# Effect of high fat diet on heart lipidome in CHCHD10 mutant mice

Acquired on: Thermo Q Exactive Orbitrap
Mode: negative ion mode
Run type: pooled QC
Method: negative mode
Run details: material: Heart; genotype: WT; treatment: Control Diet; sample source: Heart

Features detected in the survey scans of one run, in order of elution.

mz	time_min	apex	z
1443.0161	23.35	1.5e5	-
633.8857	23.36	1.2e5	-
635.8824	23.36	1.2e5	1
846.7561	23.36	9.4e4	1
1495.0451	23.36	8.8e4	-
1439.0213	23.37	2.0e5	-
632.8866	23.37	1.0e5	-
1407.0065	23.40	3.5e5	-
850.5603	23.40	1.4e5	1
1494.0419	23.40	9.6e4	-
1465.9701	23.41	4.8e5	-
634.8818	23.41	2.3e5	-
1128.8586	23.43	1.8e5	1
1408.0135	23.43	9.9e4	-
633.6557	23.43	9.8e4	-
885.9012	23.43	9.6e4	1
1483.0416	23.43	6.0e5	-
1459.0461	23.45	1.9e5	-
1465.0345	23.45	1.1e5	-
1484.0561	23.47	2.5e5	-
1419.0156	23.48	8.6e4	-
1509.0613	23.51	2.6e5	-
602.8920	23.52	1.1e5	-
1418.0117	23.52	1.0e5	-
1510.0709	23.53	1.3e5	-
1496.0566	23.53	8.7e4	1
1054.8427	23.53	8.3e4	1
1433.0268	23.58	1.9e5	1
796.7410	23.58	8.0e4	-
231.9318	23.62	5.2e5	-
848.7721	23.62	1.4e5	1
1485.0691	23.65	8.6e4	1
874.7881	23.66	1.2e5	1
1511.0780	23.66	9.4e4	1
265.1481	23.73	1.4e5	-
675.7032	23.75	8.8e4	-
326.1880	23.81	1.6e5	-
850.5614	23.84	1.8e5	1
609.5583	23.84	1.7e5	1
885.5512	23.84	1.5e5	1
826.5619	23.84	1.2e5	1
834.5306	23.84	1.1e5	1
830.5933	23.84	9.2e4	-
879.5964	23.84	9.1e4	-
312.1725	23.87	1.6e5	-
832.6082	23.89	1.4e5	1
831.6606	23.89	9.1e4	-
339.2001	23.90	6.5e5	1
876.8040	23.90	1.2e5	1
1418.1047	23.90	1.1e5	1
902.8198	23.92	1.4e5	1
297.1532	23.93	2.9e5	-
850.5615	24.03	2.5e5	1
930.8513	24.19	1.4e5	1
1486.1667	24.19	2.0e5	1
904.8355	24.19	1.5e5	1
733.0499	24.19	8.8e4	-
735.0446	24.20	1.9e5	-
373.1618	24.23	8.5e4	-
878.5934	24.29	1.7e5	-
832.6089	24.29	1.4e5	1
831.6609	24.29	8.0e4	1
377.2732	24.31	9.7e4	-
850.5617	24.37	3.1e5	1
396.1467	24.41	8.3e4	-
932.8670	24.48	1.2e5	1
734.0486	24.48	1.0e5	-
792.5544	24.50	2.5e5	1
851.5646	24.50	2.4e5	-
832.6089	24.50	2.3e5	1
774.5456	24.50	2.3e5	1
854.5929	24.50	2.0e5	1
767.5439	24.50	2.0e5	1
804.5779	24.50	1.9e5	1
826.5621	24.50	1.5e5	1
830.5932	24.50	1.4e5	1
831.6608	24.50	1.1e5	-
880.6066	24.50	1.0e5	-
750.5461	24.50	8.7e4	-
271.0551	24.55	4.3e5	-
736.0455	24.61	1.0e5	-
790.5404	24.67	5.9e5	1
885.5512	24.67	2.6e5	1
746.5144	24.67	1.8e5	1
762.5092	24.67	1.7e5	1
788.5230	24.67	1.2e5	1
772.5298	24.67	8.4e4	-
764.5242	24.67	8.0e4	-
834.5308	24.76	9.2e4	1
850.5618	24.77	3.4e5	1
826.5622	24.77	9.5e4	-
766.5405	24.98	4.5e5	1
774.5457	24.98	2.3e5	1
885.5514	24.98	2.2e5	1
826.5623	24.98	2.2e5	1
832.6088	24.98	2.1e5	1
830.5934	24.98	1.4e5	1
876.5779	24.98	1.0e5	-
805.5813	24.98	9.1e4	1
880.6069	24.98	9.0e4	1
867.5524	24.98	8.8e4	-
855.5964	24.98	8.8e4	1
802.5608	24.98	8.3e4	1
850.5619	25.10	8.4e5	1
767.5442	25.10	2.0e5	1
885.5518	25.10	1.9e5	1
826.5623	25.10	1.9e5	1
832.6092	25.10	1.7e5	1
793.5599	25.10	9.5e4	-
876.5780	25.10	9.0e4	-
867.5529	25.10	8.3e4	1
880.6071	25.10	8.2e4	1
244.0360	25.21	8.3e4	-
494.1064	25.42	1.6e5	-
396.1467	25.44	1.3e5	-
395.1439	25.44	1.0e5	-
492.1098	25.49	1.4e5	-
1190.0641	25.55	9.4e4	1
424.1782	25.64	8.6e4	-
410.1624	25.67	1.1e5	-
1258.1264	25.92	2.1e5	1
850.5609	26.49	9.3e4	1
379.1566	26.70	8.7e4	-
393.1724	26.81	8.7e4	-
850.5620	27.13	3.5e5	-
766.5404	27.13	1.6e5	1
878.5933	27.13	1.1e5	1
826.5622	27.13	9.5e4	-
792.5544	27.13	9.4e4	1
804.5778	27.13	9.0e4	-
299.9195	27.35	8.9e4	-
254.0649	27.36	3.1e5	1
322.0524	27.36	1.4e5	1
390.0402	27.37	1.5e5	-
594.0028	27.39	2.0e5	1
458.0277	27.39	1.8e5	1
526.0150	27.39	1.7e5	1
367.9069	27.39	1.2e5	1
435.8944	27.39	9.1e4	1
605.8902	27.40	2.6e5	1
537.9020	27.40	2.5e5	-
673.8771	27.40	2.0e5	1
578.8700	27.40	1.8e5	1
469.9136	27.40	1.8e5	-
661.9905	27.40	1.7e5	1
333.9385	27.40	1.6e5	-
741.8645	27.40	1.5e5	-
646.8579	27.40	1.4e5	-
729.9780	27.40	1.4e5	1
510.8820	27.40	1.4e5	-
401.9258	27.40	1.4e5	-
809.8506	27.40	1.3e5	-
797.9659	27.40	1.2e5	1
503.8821	27.40	1.1e5	1
782.8338	27.40	1.1e5	-
442.8946	27.40	1.0e5	-
865.9530	27.40	8.6e4	-
374.9069	27.40	8.5e4	-
306.9195	27.40	8.3e4	-
860.8490	27.41	2.6e5	1
928.8369	27.41	1.5e5	1
714.8446	27.41	1.2e5	-
236.9305	27.41	9.6e4	-
706.9403	27.41	9.4e4	1
507.8764	27.41	8.9e4	-
850.8212	27.41	8.6e4	-
656.8863	27.42	8.0e5	1
724.8739	27.42	5.8e5	1
792.8614	27.42	3.9e5	1
876.8232	27.42	1.8e5	-
249.9784	27.42	1.6e5	-
235.9262	27.42	1.6e5	-
1012.7981	27.42	9.7e4	1
582.8813	27.42	8.8e4	-
877.8378	27.42	8.8e4	-
553.8757	27.42	8.5e4	-
757.8381	27.42	8.2e4	-
384.9358	27.44	7.6e5	1
248.9607	27.44	7.2e5	-
604.8726	27.44	5.3e5	-
740.8477	27.44	3.5e5	-
808.8353	27.44	2.7e5	-
944.8109	27.44	1.4e5	1
672.8604	27.44	4.5e5	-
536.8849	27.44	4.4e5	-
332.9224	27.44	1.2e5	-
824.8090	27.44	9.2e4	-
689.8512	27.44	8.7e4	-
468.8972	27.45	2.8e5	1
621.8636	27.45	9.5e4	-
514.8939	27.45	8.8e4	-
892.7993	27.45	8.3e4	-
756.8209	27.45	1.2e5	-
620.8465	27.45	1.2e5	-
396.8914	27.46	8.7e4	-
400.9098	27.46	1.4e5	1
688.8342	27.46	1.3e5	-
387.1151	27.46	1.3e5	-
552.8590	27.46	9.8e4	-
850.5623	27.48	1.2e5	-
